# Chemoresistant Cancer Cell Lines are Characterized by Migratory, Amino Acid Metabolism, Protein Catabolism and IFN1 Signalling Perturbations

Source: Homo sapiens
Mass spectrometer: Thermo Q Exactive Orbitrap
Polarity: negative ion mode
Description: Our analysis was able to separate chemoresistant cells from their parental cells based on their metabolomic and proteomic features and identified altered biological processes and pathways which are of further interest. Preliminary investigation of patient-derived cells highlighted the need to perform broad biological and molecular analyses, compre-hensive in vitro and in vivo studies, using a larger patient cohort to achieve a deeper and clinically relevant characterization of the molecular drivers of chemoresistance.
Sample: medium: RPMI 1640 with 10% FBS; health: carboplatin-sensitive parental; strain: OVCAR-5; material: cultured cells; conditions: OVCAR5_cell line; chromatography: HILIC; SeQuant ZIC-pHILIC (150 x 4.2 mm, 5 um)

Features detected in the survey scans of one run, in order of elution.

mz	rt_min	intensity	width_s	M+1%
116.0353	10.29	4.0e5	6	-
256.2361	10.30	5.8e5	11	-
92.0674	10.30	4.6e5	38	-
387.8307	10.32	6.6e5	18	-
677.4960	10.32	5.5e5	14	-
301.7668	10.33	4.0e5	6	-
806.5384	10.35	7.2e5	49	-
280.8873	10.35	6.3e5	12	-
322.0008	10.36	2.7e6	24	-
128.0138	10.36	2.4e6	12	-
150.0168	10.36	1.9e6	35	-
128.0109	10.36	1.6e6	15	-
209.9654	10.36	1.2e6	55	-
470.0229	10.36	9.7e5	30	-
292.7498	10.36	6.2e5	17	-
408.7975	10.36	5.1e5	15	-
409.7922	10.38	1.5e6	15	-
298.8981	10.38	1.3e6	21	-
127.3039	10.38	1.3e6	12	-
648.3644	10.38	1.0e6	13	-
430.0834	10.38	7.4e5	15	-
409.9298	10.38	7.1e5	16	-
498.7245	10.38	6.5e5	9	-
407.9321	10.38	5.7e5	19	-
354.2027	10.38	5.2e5	17	-
365.7311	10.38	4.8e5	9	-
296.8999	10.39	1.5e6	18	-
280.0628	10.39	1.3e6	15	-
285.7989	10.39	9.2e5	101	-
320.8594	10.39	9.0e5	10	-
472.0202	10.39	6.4e5	11	-
127.9955	10.41	1.9e6	11	-
448.0324	10.41	5.6e5	17	-
689.4267	10.44	1.8e6	15	-
494.7285	10.44	1.8e6	13	-
127.3067	10.44	1.4e6	7	-
496.7270	10.44	1.2e6	17	-
492.7311	10.44	8.7e5	20	-
170.9962	10.44	7.5e5	12	-
450.0305	10.44	5.4e5	9	-
139.0069	10.44	5.3e5	14	-
90.0275	10.45	2.2e6	43	-
128.7704	10.45	1.5e6	13	-
134.0489	10.45	1.5e6	18	-
418.8957	10.45	7.1e5	12	-
265.1476	10.45	5.8e5	9	-
191.0195	10.45	5.6e5	21	-
339.1222	10.47	2.7e6	22	-
207.9673	10.47	2.5e6	54	-
216.9674	10.47	1.0e6	12	-
112.9855	10.47	5.1e5	23	-
283.8008	10.48	9.3e5	64	-
366.1327	10.48	8.2e5	7	-
278.8893	10.48	5.8e5	13	-
323.8315	10.50	2.7e6	21	-
327.8268	10.50	2.1e6	17	-
197.0317	10.50	6.7e5	21	-
690.4292	10.50	6.5e5	15	-
275.8553	10.50	4.1e5	11	-
128.0618	10.51	1.0e6	8	-
329.8246	10.51	6.8e5	21	-
416.8979	10.51	5.5e5	15	-
183.1388	10.51	3.4e5	8	-
127.9995	10.53	7.9e5	12	-
181.9433	10.53	5.0e5	10	-
198.8645	10.54	7.8e5	117	-
212.0174	10.54	5.1e5	25	-
185.1055	10.56	3.6e5	14	-
119.0348	10.57	9.1e5	15	-
547.3166	10.57	5.2e5	9	-
219.1749	10.59	3.1e5	60	-
330.6621	10.60	3.1e5	14	-
252.9523	10.62	1.1e6	7	-
254.9505	10.62	4.2e5	6	-
277.8531	10.64	3.6e5	16	-
89.0184	10.64	3.4e5	20	-
91.0285	10.65	4.1e5	19	-
337.0095	10.67	1.1e6	15	14
149.0452	10.67	5.7e5	12	-
163.0609	10.67	2.6e5	14	-
287.7972	10.68	4.0e5	53	-
740.4946	10.70	1.2e6	35	-
323.0498	10.70	6.1e5	8	-
280.7951	10.70	3.1e5	15	-
157.0504	10.70	2.5e5	5	-
321.0515	10.71	1.1e6	10	-
130.0716	10.71	3.1e5	12	-
89.0158	10.71	2.5e5	12	-
433.1394	10.73	3.2e5	17	-
677.4953	10.74	8.9e5	21	37
741.4960	10.74	5.6e5	18	-
227.9854	10.76	2.1e6	11	7
323.1035	10.76	1.7e6	10	15
225.0065	10.76	1.1e6	8	-
161.8843	10.76	6.3e5	25	-
231.9804	10.76	4.0e5	7	-
238.1080	10.76	3.6e5	24	-
155.0095	10.76	3.5e5	10	-
329.8788	10.76	3.4e5	9	-
325.8835	10.76	3.3e5	15	-
561.5625	10.76	3.2e5	15	-
256.0936	10.76	3.1e5	15	-
184.0612	10.76	2.7e5	7	-
300.9500	10.76	2.7e5	9	-
210.0438	10.77	1.3e6	15	-
739.4961	10.77	1.1e6	60	-
318.9159	10.77	1.1e6	13	-
316.9181	10.77	8.9e5	14	-
210.0109	10.77	7.5e5	15	-
320.9138	10.77	5.9e5	11	-
407.8482	10.77	5.6e5	11	-
372.2209	10.77	4.7e5	29	-
227.0045	10.77	4.3e5	13	-
229.7903	10.77	4.2e5	12	-
131.0845	10.77	3.7e5	7	-
212.0078	10.77	3.6e5	15	-
405.8502	10.77	3.3e5	13	-
409.8465	10.77	2.9e5	15	-
237.1240	10.77	2.5e5	30	-
137.1042	10.79	2.5e6	13	-
116.0714	10.79	1.1e6	18	-
210.0194	10.79	8.3e5	12	-
205.8519	10.79	5.6e5	70	-
203.8537	10.79	4.8e5	66	-
293.1756	10.80	5.7e5	57	-
175.0608	10.80	4.4e5	23	-
130.1003	10.80	4.0e5	6	-
203.8598	10.80	2.6e5	9	-
327.8812	10.82	3.9e5	14	-
115.0398	10.82	2.3e5	30	-
341.0596	10.83	3.5e5	15	-
214.0063	10.83	2.8e5	16	-
339.0616	10.85	6.7e5	11	-
146.0578	10.85	3.0e5	15	-
89.0305	10.85	2.7e5	34	-
247.7834	10.85	2.6e5	44	-
159.0659	10.85	2.4e5	25	-
267.7472	10.85	2.4e5	5	-
103.0147	10.86	1.0e6	13	-
148.0499	10.86	5.6e5	15	-
270.9630	10.86	3.3e5	12	-
98.0245	10.86	2.4e5	23	-
598.3815	10.88	9.3e5	20	45
259.1296	10.88	3.9e5	21	-
210.8629	10.88	2.3e5	35	-
225.9778	10.89	5.0e5	17	-
146.0653	10.91	3.4e5	16	-
147.0430	10.91	2.3e5	20	-
293.0986	10.92	6.4e5	11	-
339.9840	10.92	5.8e5	8	-
343.8399	10.92	4.4e5	13	-
139.8967	10.92	4.1e5	12	-
168.0275	10.92	3.2e5	15	-
205.8055	10.92	3.0e5	25	-
357.1330	10.92	2.8e5	7	-
141.8944	10.92	2.5e5	12	-
203.7970	10.92	2.5e5	18	-
203.8081	10.92	2.4e5	19	-
146.0232	10.92	2.4e5	8	-
147.0489	10.94	2.7e6	19	-
131.0095	10.94	2.4e6	13	-
116.0351	10.94	1.4e6	19	-
355.0201	10.94	1.3e6	12	-
216.7951	10.94	1.2e6	29	-
583.3445	10.94	6.1e5	10	40
138.8598	10.94	4.7e5	58	-
230.9054	10.94	4.3e5	13	-
332.6593	10.94	4.1e5	13	-
205.8162	10.94	3.6e5	25	-
301.7322	10.94	3.4e5	23	-
341.9824	10.94	2.9e5	6	-
334.6570	10.94	2.7e5	13	-
214.7976	10.95	2.2e6	29	-
144.0300	10.95	1.5e6	17	-
192.0333	10.95	1.3e6	17	-
146.0524	10.95	1.2e6	11	-
357.0183	10.95	7.7e5	15	-
228.9077	10.95	5.0e5	15	-
241.9282	10.95	2.9e5	10	-
341.8422	10.95	2.4e5	9	-
394.6602	10.95	2.3e5	18	-
321.6960	10.97	4.3e5	19	-
345.8378	10.97	3.2e5	12	-
470.6315	10.98	8.6e5	35	-
126.0194	10.98	7.2e5	16	-
189.8370	10.98	2.5e5	26	-
205.8651	11.00	4.4e5	8	-
203.8676	11.00	4.1e5	14	-
165.0765	11.03	1.7e6	13	-
312.1295	11.03	2.4e5	9	-
205.7942	11.04	3.4e5	13	-
203.0671	11.06	1.0e6	24	-
203.8187	11.06	2.7e5	15	-
147.0296	11.06	2.3e5	15	-
247.9391	11.07	9.2e5	27	-
249.9365	11.09	2.3e5	12	-
144.9752	11.11	5.2e5	51	-
145.0342	11.11	4.7e5	5	-
561.5615	11.11	3.5e5	16	-
587.2007	11.12	1.4e6	16	25
